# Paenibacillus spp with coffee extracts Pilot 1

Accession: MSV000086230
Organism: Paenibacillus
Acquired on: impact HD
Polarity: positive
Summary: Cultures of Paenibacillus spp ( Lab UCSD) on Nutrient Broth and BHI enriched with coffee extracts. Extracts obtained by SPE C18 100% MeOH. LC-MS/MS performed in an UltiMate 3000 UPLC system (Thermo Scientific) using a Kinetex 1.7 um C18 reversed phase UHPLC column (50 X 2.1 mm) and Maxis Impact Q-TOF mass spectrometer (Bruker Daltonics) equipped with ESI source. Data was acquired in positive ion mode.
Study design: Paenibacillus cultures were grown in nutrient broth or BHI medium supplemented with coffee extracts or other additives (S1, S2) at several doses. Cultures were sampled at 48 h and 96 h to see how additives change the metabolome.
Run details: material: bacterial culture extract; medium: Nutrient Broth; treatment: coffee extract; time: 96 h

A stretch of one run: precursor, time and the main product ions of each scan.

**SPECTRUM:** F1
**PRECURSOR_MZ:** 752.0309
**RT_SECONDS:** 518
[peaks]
88.0735 <2037>
157.0774 <652>
380.2340 <864>
410.2615 <644>
415.9287 <775>
438.2818 <1110>
467.3022 <1317>
474.3138 <1097>
493.3187 <983>
496.3271 <779>
512.6735 <741>
525.3470 <1068>
554.3671 <788>
554.8854 <652>
583.3880 <804>
583.8953 <813>
612.4108 <673>
641.4395 <889>
641.9382 <801>
642.4384 <657>
670.4464 <712>
670.9567 <767>
685.4371 <10000>
686.4404 <4546>
687.4453 <1088>
735.3141 <699>
738.5101 <966>
749.5253 <648>

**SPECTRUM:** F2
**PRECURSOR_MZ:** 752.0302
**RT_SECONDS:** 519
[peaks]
88.0732 <960>
380.2349 <887>
415.9331 <1002>
416.2625 <1450>
435.2794 <1237>
438.2818 <2180>
454.9597 <1184>
467.3021 <1247>
473.9776 <1273>
496.3235 <1409>
525.3458 <1122>
554.3708 <1471>
583.3939 <1434>
612.4201 <1414>
612.9172 <861>
641.4390 <1898>
670.4561 <881>
670.9628 <1163>
685.4399 <10000>
686.4471 <4521>
687.4399 <1324>
728.5045 <908>
728.9914 <1053>
734.9012 <866>
735.5113 <897>
737.5033 <965>
749.5023 <965>
750.1132 <965>

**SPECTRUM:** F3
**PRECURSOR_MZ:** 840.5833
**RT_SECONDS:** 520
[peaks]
686.4360 <902>
687.4465 <858>
753.2640 <1321>
753.7711 <1488>
796.5562 <2043>
796.8038 <2502>
797.0572 <2415>
797.2989 <1652>
797.5555 <858>
801.0609 <1113>
811.3067 <1296>
811.5624 <1281>
822.3226 <1711>
822.5652 <1329>
822.8256 <1493>
825.5648 <1764>
825.8247 <3247>
826.0647 <3301>
826.3198 <1525>
826.5773 <1632>
836.5786 <1205>
836.8294 <2605>
837.0766 <5649>
837.3248 <6016>
837.5781 <4592>
837.8335 <2832>
838.0818 <1405>
840.5838 <10000>

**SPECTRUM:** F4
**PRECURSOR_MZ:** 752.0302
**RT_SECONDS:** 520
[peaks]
88.0726 <2487>
215.1244 <904>
409.2592 <849>
415.9285 <1328>
416.2678 <1025>
435.2837 <1213>
438.2831 <1637>
467.3088 <849>
473.9703 <1169>
474.3112 <1031>
496.3222 <1632>
496.8281 <1262>
525.3482 <1703>
554.3683 <1946>
554.8728 <882>
583.3885 <2299>
583.8922 <1577>
612.4115 <1196>
612.9185 <1009>
641.4346 <1003>
641.9432 <1411>
670.4556 <1097>
685.4355 <10000>
686.4401 <4321>
699.9767 <909>
729.0090 <909>
734.9069 <909>
750.1134 <954>

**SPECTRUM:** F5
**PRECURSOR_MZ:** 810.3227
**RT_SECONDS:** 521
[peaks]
409.2591 <1556>
467.3024 <1556>
474.3091 <1649>
512.6639 <1814>
554.3682 <1721>
583.3904 <2163>
641.4330 <1636>
670.4697 <1517>
753.0175 <2771>
753.2690 <4927>
753.5220 <4414>
753.7656 <1886>
757.5237 <1622>
764.2777 <3984>
764.5249 <2058>
767.5312 <7192>
767.7791 <10000>
768.0316 <8989>
768.2846 <6958>
768.5312 <4546>
789.7930 <2856>
790.0410 <1702>
793.5491 <2058>
796.5450 <2144>
797.0524 <1682>
797.3207 <2124>
807.5537 <1477>
808.3405 <1616>

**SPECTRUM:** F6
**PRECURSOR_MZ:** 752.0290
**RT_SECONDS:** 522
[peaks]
88.0726 <911>
380.2384 <1039>
409.2592 <2084>
435.2841 <938>
438.2839 <1182>
454.9635 <1493>
467.3051 <986>
467.8027 <848>
473.9691 <1422>
496.3279 <1235>
496.8254 <760>
512.9996 <746>
513.3358 <742>
525.3445 <1431>
532.0123 <822>
554.3697 <1545>
554.8740 <831>
577.4786 <791>
583.3875 <2274>
583.8953 <809>
612.4130 <933>
641.4401 <1293>
685.4354 <10000>
686.4401 <2866>
687.4376 <800>
699.9834 <862>
729.0065 <804>
750.5040 <733>

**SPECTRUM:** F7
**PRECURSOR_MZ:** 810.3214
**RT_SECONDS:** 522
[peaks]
473.9788 <1401>
525.3511 <1414>
554.3732 <1704>
554.8685 <1515>
583.3911 <1389>
612.4189 <1901>
670.4545 <1951>
728.5040 <1674>
753.0184 <1465>
753.2692 <3958>
753.5218 <3909>
753.7703 <1787>
764.2709 <1970>
764.5200 <2235>
764.7763 <1925>
767.5270 <8232>
767.7810 <10000>
768.0308 <8721>
768.2835 <5825>
768.5358 <3074>
789.5391 <1584>
789.7910 <3491>
790.0420 <3503>
793.5518 <2140>
796.5521 <1995>
796.8028 <3181>
797.0461 <2607>
807.8045 <1805>

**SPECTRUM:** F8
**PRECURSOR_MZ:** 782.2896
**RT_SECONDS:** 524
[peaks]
104.9550 <743>
116.1096 <1045>
124.0551 <926>
186.9678 <701>
493.3214 <947>
554.3584 <708>
753.0115 <778>
753.2678 <1936>
753.5162 <2384>
764.0189 <701>
764.2681 <2223>
764.5324 <2468>
764.7756 <1663>
765.0261 <800>
767.0094 <708>
767.5267 <2343>
767.7782 <5645>
768.0302 <4678>
768.1017 <1052>
768.2761 <2419>
768.5350 <1059>
778.5396 <4146>
778.7850 <9551>
779.0366 <6465>
779.2845 <5205>
779.5353 <1704>
779.7853 <2286>
782.2886 <10000>

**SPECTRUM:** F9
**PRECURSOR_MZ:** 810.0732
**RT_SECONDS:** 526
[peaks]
409.2566 <1952>
474.3116 <1992>
493.3232 <2440>
554.3677 <2064>
753.0133 <2969>
753.2662 <4543>
753.5222 <2903>
753.7682 <1880>
764.2755 <2600>
764.5316 <2448>
764.7726 <1896>
767.5281 <6968>
767.7803 <10000>
768.0306 <9385>
768.2815 <3496>
768.5295 <2400>
768.7863 <2751>
789.5442 <2000>
789.7935 <3545>
790.0416 <3025>
790.2915 <2783>
793.1488 <1808>
793.3074 <2256>
793.5414 <2072>
796.5549 <1632>
796.8044 <1848>
797.0522 <2976>
808.0694 <1752>

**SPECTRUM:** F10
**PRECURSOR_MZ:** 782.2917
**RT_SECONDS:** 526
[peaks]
116.1089 <1060>
122.0659 <971>
409.2608 <883>
670.4667 <1038>
753.0244 <890>
753.2643 <2818>
753.5123 <1898>
753.7743 <1325>
764.0195 <2009>
764.2773 <1722>
764.5378 <2583>
764.7775 <1177>
767.5234 <4435>
767.7782 <4614>
767.9191 <1023>
768.0302 <3996>
768.2775 <3583>
768.5317 <1971>
778.5327 <2965>
778.6751 <1177>
778.7829 <10000>
779.0369 <9920>
779.2906 <7107>
779.5396 <5328>
779.7311 <1103>
779.7834 <2082>
780.0451 <883>
782.2902 <9867>

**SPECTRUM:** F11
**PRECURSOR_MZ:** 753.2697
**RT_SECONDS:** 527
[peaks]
351.2070 <146>
409.2591 <409>
409.7605 <168>
438.2802 <311>
447.2872 <212>
454.9622 <198>
467.3002 <183>
467.8099 <142>
473.9764 <252>
493.3257 <176>
496.3264 <262>
525.3463 <182>
554.3716 <216>
554.8730 <262>
570.7055 <163>
583.3923 <182>
612.4116 <169>
641.4395 <400>
670.4498 <190>
670.9514 <208>
685.4383 <1007>
686.4406 <657>
699.9780 <197>
729.0143 <148>
737.5013 <184>
738.5029 <189>
750.4966 <147>
753.2689 <10000>

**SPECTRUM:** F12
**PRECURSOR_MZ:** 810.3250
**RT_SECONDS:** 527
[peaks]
380.2373 <1686>
409.2580 <2227>
435.2813 <1771>
467.3101 <2205>
473.9732 <1821>
493.3228 <1948>
496.3245 <1821>
513.0028 <1985>
753.0201 <2766>
753.2644 <4138>
753.5240 <3215>
753.7637 <1899>
754.0261 <1885>
764.5248 <1792>
764.7800 <1870>
767.5306 <9233>
767.7737 <10000>
768.0281 <8569>
768.2811 <4814>
768.5319 <3840>
789.5393 <1764>
789.7911 <3208>
790.0449 <2803>
790.2990 <1985>
793.3118 <1686>
796.5520 <1956>
796.7964 <2262>
797.3006 <1913>

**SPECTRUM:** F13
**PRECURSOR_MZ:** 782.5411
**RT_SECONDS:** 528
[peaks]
116.1096 <654>
415.9340 <863>
532.0209 <1248>
670.4487 <680>
753.2712 <1307>
753.5225 <954>
754.0200 <699>
764.0284 <994>
764.2827 <948>
764.5240 <2622>
764.7712 <994>
765.0268 <614>
765.7109 <647>
767.2792 <1033>
767.5284 <4314>
767.7746 <3633>
768.0341 <2888>
768.2814 <2686>
768.5382 <1013>
768.7823 <693>
778.5421 <627>
778.7875 <6001>
779.0345 <8306>
779.1373 <765>
779.2874 <5498>
779.5354 <3464>
779.7939 <2085>
782.5410 <10000>

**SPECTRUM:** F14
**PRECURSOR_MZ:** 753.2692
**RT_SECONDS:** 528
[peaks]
88.0731 <227>
380.2350 <248>
409.2613 <293>
415.9279 <171>
416.2638 <175>
435.2776 <191>
438.2812 <247>
454.9621 <156>
467.3053 <272>
467.8086 <219>
473.9721 <170>
496.3267 <260>
505.3285 <155>
525.3481 <389>
525.8511 <195>
554.3680 <181>
583.3883 <305>
612.4155 <299>
612.9058 <196>
641.4304 <167>
641.9341 <211>
670.4459 <163>
670.9589 <231>
685.4356 <1081>
686.4434 <664>
699.4796 <179>
737.5074 <164>
753.2696 <10000>

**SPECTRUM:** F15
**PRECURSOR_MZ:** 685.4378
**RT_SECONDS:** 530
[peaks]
685.4373 <10000>

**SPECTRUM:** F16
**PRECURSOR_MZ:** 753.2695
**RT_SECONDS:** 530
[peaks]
117.0580 <138>
351.2113 <152>
377.2286 <137>
380.2311 <137>
409.2615 <143>
415.9343 <230>
435.2786 <150>
438.2805 <314>
467.3054 <387>
473.9731 <167>
493.3222 <191>
496.3233 <412>
496.8297 <201>
525.3454 <224>
525.8472 <149>
554.3722 <342>
583.3851 <219>
612.4151 <234>
612.9140 <199>
641.4357 <276>
641.9295 <205>
670.4523 <223>
685.4389 <890>
686.4383 <524>
687.4435 <165>
699.4772 <231>
737.5093 <153>
753.2692 <10000>

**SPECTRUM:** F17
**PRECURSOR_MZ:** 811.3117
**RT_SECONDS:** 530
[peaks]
396.9157 <269>
438.7871 <264>
473.9760 <356>
474.3103 <439>
493.3193 <307>
525.3547 <275>
551.3736 <266>
583.3943 <295>
641.4371 <321>
699.4807 <338>
753.0159 <367>
753.2661 <678>
753.5145 <575>
753.7667 <389>
754.0176 <263>
764.2782 <282>
764.5186 <259>
764.7809 <310>
767.5250 <837>
767.7756 <1107>
768.0308 <1387>
768.2800 <594>
795.5336 <257>
796.5506 <400>
797.0479 <388>
797.3018 <383>
808.0530 <287>
811.3121 <10000>

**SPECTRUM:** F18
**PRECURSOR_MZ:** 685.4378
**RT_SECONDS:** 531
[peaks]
685.4371 <10000>

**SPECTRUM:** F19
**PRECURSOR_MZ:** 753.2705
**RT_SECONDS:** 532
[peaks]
186.0993 <239>
371.2312 <169>
380.2383 <258>
409.2584 <280>
415.9323 <163>
438.2858 <199>
438.7804 <199>
454.9588 <190>
467.3008 <269>
473.9716 <185>
474.3065 <186>
493.3259 <181>
496.3257 <303>
525.3458 <168>
554.3682 <397>
583.3929 <255>
612.4114 <260>
670.9587 <235>
685.4396 <902>
686.4410 <409>
699.4767 <180>
699.9842 <171>
700.4811 <175>
728.4910 <205>
737.5070 <190>
738.5049 <183>
750.3112 <161>
753.2687 <10000>

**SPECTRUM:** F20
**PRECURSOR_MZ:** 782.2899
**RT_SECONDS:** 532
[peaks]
116.1086 <1089>
186.9699 <909>
416.2608 <670>
525.8450 <718>
551.3589 <748>
554.3704 <945>
641.4374 <850>
753.0121 <1173>
753.2664 <1718>
753.5201 <1119>
753.7706 <1377>
764.0189 <778>
764.2815 <1394>
764.5257 <2634>
764.7710 <1418>
767.5347 <3513>
767.7798 <7104>
768.0307 <3584>
768.2794 <2429>
768.5435 <1484>
778.5368 <2896>
778.7845 <8193>
779.0326 <8081>
779.2867 <5811>
779.5406 <4453>
779.7985 <1670>
779.9302 <766>
782.2879 <10000>

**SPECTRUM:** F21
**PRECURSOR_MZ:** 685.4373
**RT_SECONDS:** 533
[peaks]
186.9701 <57>
519.2535 <64>
685.4363 <10000>

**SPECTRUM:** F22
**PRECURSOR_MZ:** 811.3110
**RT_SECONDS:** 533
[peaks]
435.2800 <372>
467.3042 <266>
493.6567 <404>
496.3221 <310>
512.6739 <355>
532.0162 <410>
551.3632 <331>
554.3675 <331>
583.3856 <285>
612.4123 <288>
641.4364 <317>
699.4804 <339>
753.0175 <483>
753.2707 <511>
753.5201 <474>
753.7726 <390>
757.5145 <293>
764.2739 <375>
767.5277 <933>
767.7778 <1754>
768.0316 <1575>
768.2830 <1190>
768.5232 <266>
768.7713 <273>
796.5544 <279>
796.8073 <295>
797.0611 <352>
811.3114 <10000>

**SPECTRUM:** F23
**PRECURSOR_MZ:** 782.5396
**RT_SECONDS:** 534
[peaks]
396.9203 <1010>
438.2759 <936>
467.3029 <1144>
473.9697 <914>
583.3878 <1278>
590.0701 <988>
699.4766 <936>
753.0261 <1188>
753.2742 <1173>
753.5188 <1857>
753.7766 <996>
764.0234 <1850>
764.2709 <1552>
764.5303 <1367>
764.7828 <1173>
767.5285 <3506>
767.7792 <6226>
768.0292 <5631>
768.2877 <4961>
768.5287 <1426>
768.7795 <1137>
778.5256 <1664>
778.7856 <7946>
779.0366 <9905>
779.2891 <6530>
779.5386 <6911>
779.7881 <2088>
782.5425 <10000>

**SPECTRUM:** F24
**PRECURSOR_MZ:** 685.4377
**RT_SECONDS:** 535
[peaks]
685.4377 <10000>

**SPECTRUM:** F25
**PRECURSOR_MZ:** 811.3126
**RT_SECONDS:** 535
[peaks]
435.2769 <261>
473.9765 <287>
493.6549 <288>
496.3199 <276>
512.6703 <383>
512.9990 <250>
525.3503 <350>
554.3681 <251>
583.3981 <320>
612.4152 <248>
641.4364 <323>
641.9326 <251>
753.0121 <435>
753.2693 <678>
753.5204 <669>
754.0269 <269>
757.5259 <273>
767.5264 <1112>
767.7802 <1471>
768.0291 <1165>
768.2791 <1126>
768.5295 <497>
789.7980 <341>
790.0438 <285>
793.2906 <267>
796.7987 <366>
797.5564 <320>
811.3115 <10000>

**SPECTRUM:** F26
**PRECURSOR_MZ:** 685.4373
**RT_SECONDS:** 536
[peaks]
519.2607 <60>
685.4365 <10000>

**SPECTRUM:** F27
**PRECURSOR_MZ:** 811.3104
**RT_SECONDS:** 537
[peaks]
380.2403 <422>
409.2550 <343>
467.3059 <310>
473.9730 <555>
474.3034 <444>
493.3181 <315>
496.3250 <298>
554.3700 <356>
583.3893 <314>
670.4609 <402>
699.4788 <308>
728.4927 <482>
729.0057 <334>
753.0128 <669>
753.2695 <466>
753.5167 <655>
753.7740 <587>
767.5303 <1097>
767.7781 <1539>
768.0300 <1401>
768.2789 <1043>
768.5269 <635>
768.7890 <312>
789.7943 <332>
790.0366 <309>
796.7946 <435>
797.0431 <362>
811.3117 <10000>

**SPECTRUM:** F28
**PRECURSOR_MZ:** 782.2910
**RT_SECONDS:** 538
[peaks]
104.9551 <621>
493.3218 <588>
496.3238 <529>
615.5688 <726>
616.5796 <625>
670.4648 <938>
753.2748 <671>
753.5200 <1209>
753.7723 <616>
754.0194 <657>
764.0294 <1113>
764.2719 <1163>
764.5240 <818>
764.7730 <851>
767.0255 <657>
767.2755 <667>
767.5233 <3149>
767.7760 <3623>
768.0308 <5571>
768.2812 <2106>
768.5341 <1499>
778.5304 <4028>
778.7867 <6514>
779.0352 <10000>
779.2893 <5640>
779.5338 <3306>
779.7911 <1567>
782.2901 <7573>

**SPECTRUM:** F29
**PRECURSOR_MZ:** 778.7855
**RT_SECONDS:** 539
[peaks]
116.1089 <1444>
380.2329 <705>
409.2494 <718>
435.2780 <873>
438.2770 <1223>
454.9617 <893>
467.2928 <1223>
496.3190 <900>
525.3412 <1035>
554.3776 <927>
554.8699 <772>
583.3906 <866>
728.5043 <927>
738.5067 <859>
753.5077 <893>
753.7690 <1417>
764.0276 <1055>
764.2739 <1477>
764.5226 <2056>
767.5235 <1302>
767.7787 <1176>
768.0215 <974>
775.5381 <1014>
776.5186 <759>
776.7307 <1484>
776.9283 <1713>
777.1170 <1283>
778.7845 <10000>

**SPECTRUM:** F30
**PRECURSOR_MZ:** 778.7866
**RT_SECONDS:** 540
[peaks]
116.1094 <1290>
157.0900 <1079>
267.1608 <731>
268.9867 <746>
435.2760 <949>
467.3019 <753>
493.6628 <949>
513.0047 <941>
670.9469 <739>
728.4946 <1036>
753.2748 <1036>
753.7695 <1144>
754.2703 <1007>
757.5167 <1064>
760.2647 <1108>
764.0081 <1152>
764.2753 <1463>
764.5304 <1478>
764.7819 <796>
767.5300 <1195>
767.7812 <2217>
768.0248 <913>
775.0280 <1246>
776.5276 <869>
776.7239 <1521>
776.9248 <1920>
777.1211 <1333>
778.7873 <10000>
